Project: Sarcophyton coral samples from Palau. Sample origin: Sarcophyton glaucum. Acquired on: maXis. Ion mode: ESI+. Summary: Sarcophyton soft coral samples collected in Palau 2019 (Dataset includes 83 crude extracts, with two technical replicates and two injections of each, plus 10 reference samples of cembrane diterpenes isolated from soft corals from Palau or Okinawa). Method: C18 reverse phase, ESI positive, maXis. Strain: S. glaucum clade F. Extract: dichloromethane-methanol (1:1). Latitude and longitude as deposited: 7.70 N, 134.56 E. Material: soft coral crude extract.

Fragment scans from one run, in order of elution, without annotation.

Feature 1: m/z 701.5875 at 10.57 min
low (up to 10%): 449.2629 / 410.3806 / 402.2929 / 400.3192 / 338.3022 / 320.2834 / 298.2062 / 203.1620 / 149.1115 / 145.0778 / 135.0935. mid (10 to 30%): 701.5844 / 699.5270 / 698.5358 / 642.5187 / 641.5104 / 448.2521 / 429.2299 / 409.3791 / 358.2378 / 311.2629 / 297.2072 / 255.1971 / 213.1482 / 201.1474 / 175.1281 / 163.1270 / 161.1121 / 159.0960 / 147.0960 / 109.0743 / 97.0737 / 83.0564. high (30 to 70%): 357.2304 / 173.0029. top (over 70%): 447.2464.

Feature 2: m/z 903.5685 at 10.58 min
low (up to 10%): 887.5693 / 816.5677 / 800.5535 / 799.5495 / 627.2709 / 609.2791 / 608.2574 / 606.2499 / 582.2822 / 567.2534 / 547.2343 / 540.2655 / 522.2560 / 521.2510 / 504.2479. mid (10 to 30%): 886.5583 / 885.5593 / 624.2597 / 607.2560 / 581.2753 / 566.2460 / 539.2596 / 537.2504 / 503.2423. high (30 to 70%): 626.2692 / 565.2444 / 538.2538. top (over 70%): 903.5692 / 625.2656.

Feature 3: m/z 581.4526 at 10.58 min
low (up to 10%): 327.2151 / 327.1874 / 324.1899 / 323.1887 / 303.2222. mid (10 to 30%): 326.2071. high (30 to 70%): 581.4529 / 579.4373. top (over 70%): 325.2044.

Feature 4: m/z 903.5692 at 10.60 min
low (up to 10%): 887.5620 / 816.5534 / 800.5480 / 799.5602 / 628.2761 / 627.2738 / 606.2489 / 582.2787 / 567.2523 / 548.2386 / 547.2337 / 540.2580 / 522.2596 / 521.2502 / 504.2433. mid (10 to 30%): 886.5619 / 885.5554 / 624.2599 / 608.2583 / 607.2525 / 581.2772 / 566.2465 / 539.2590 / 537.2473 / 503.2400. high (30 to 70%): 626.2684 / 565.2444 / 538.2559. top (over 70%): 903.5688 / 625.2664.

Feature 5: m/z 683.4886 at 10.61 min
low (up to 10%): 624.4694 / 623.4647 / 618.5417 / 545.4896 / 445.2511 / 427.2431 / 426.2789 / 425.2846 / 401.2512 / 384.2508 / 362.2946 / 361.2855 / 339.2190. mid (10 to 30%): 617.5309 / 616.5277 / 400.2474 / 383.2486 / 360.2793. high (30 to 70%): 681.5313 / 424.2804. top (over 70%): 683.4866 / 680.5271 / 399.2451.

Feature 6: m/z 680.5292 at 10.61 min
low (up to 10%): 678.5256 / 678.4101 / 677.5350 / 677.4551 / 623.4653 / 618.5383 / 613.5290 / 546.5035 / 545.4822 / 445.2537 / 427.2435 / 426.2831 / 425.2814 / 423.2976 / 422.3008 / 400.2502 / 384.2526 / 383.2503 / 378.2918 / 367.2164 / 363.2933 / 362.2983 / 361.2848 / 339.2184 / 323.2234 / 275.1163 / 141.0485 / 138.0310 / 135.0920 / 95.0569. mid (10 to 30%): 617.5286 / 360.2776. high (30 to 70%): 616.5264 / 424.2799 / 399.2444. top (over 70%): 680.5275.

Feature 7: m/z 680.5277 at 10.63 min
low (up to 10%): 678.5712 / 678.5294 / 677.5401 / 677.4536 / 665.4988 / 619.5251 / 618.5421 / 618.5075 / 615.4845 / 613.5295 / 545.4879 / 426.2869 / 423.3068 / 422.3040 / 409.2662 / 400.2530 / 384.2445 / 383.2497 / 378.2879 / 363.3062 / 362.2924 / 361.2815 / 339.2282 / 323.2259 / 226.9405 / 138.0305 / 135.0963 / 123.0614 / 85.0005. mid (10 to 30%): 617.5300 / 425.2863 / 399.2427 / 360.2810. high (30 to 70%): 616.5288 / 424.2806. top (over 70%): 680.5273.

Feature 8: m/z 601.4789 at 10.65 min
low (up to 10%): 599.5350 / 598.4807 / 598.4348 / 564.4348 / 543.4701 / 542.4655 / 540.4493 / 349.2672 / 349.2036 / 347.2174 / 346.2372 / 344.2173 / 319.2201 / 287.2262 / 211.0829 / 185.1112 / 175.1303 / 173.1070 / 147.0934 / 133.0776. mid (10 to 30%): 541.4598 / 539.4467 / 345.2295 / 343.2171. top (over 70%): 601.4803 / 599.4625.

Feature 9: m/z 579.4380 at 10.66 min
low (up to 10%): 341.2018 / 327.2169 / 119.0634. mid (10 to 30%): 579.4375 / 325.2036 / 324.1908. top (over 70%): 323.1890.

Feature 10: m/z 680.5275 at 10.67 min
low (up to 10%): 678.5389 / 678.4513 / 677.5337 / 677.4448 / 618.5417 / 614.5067 / 613.4739 / 611.5022 / 609.4546 / 545.4828 / 542.4574 / 518.4158 / 427.2749 / 426.2825 / 423.2956 / 399.2443 / 378.2979 / 363.3061 / 362.2946 / 361.2831 / 359.3232 / 335.2142 / 333.2500 / 309.1215 / 293.2068 / 275.1126 / 239.1325 / 203.1658 / 123.0553. mid (10 to 30%): 617.5306 / 616.5291 / 425.2809 / 360.2773. high (30 to 70%): 424.2815. top (over 70%): 680.5306.

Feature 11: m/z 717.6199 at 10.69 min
low (up to 10%): 715.5654 / 418.3134 / 398.3011 / 334.2998 / 323.1890 / 90.0082. mid (10 to 30%): 417.3184 / 353.3152 / 108.0219. top (over 70%): 416.3127 / 352.3128.

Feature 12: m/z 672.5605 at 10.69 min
low (up to 10%): 669.5460 / 418.3162 / 398.3004 / 354.3166 / 334.3018 / 90.0083. mid (10 to 30%): 417.3156 / 353.3165 / 108.0217. high (30 to 70%): 416.3136. top (over 70%): 352.3125.
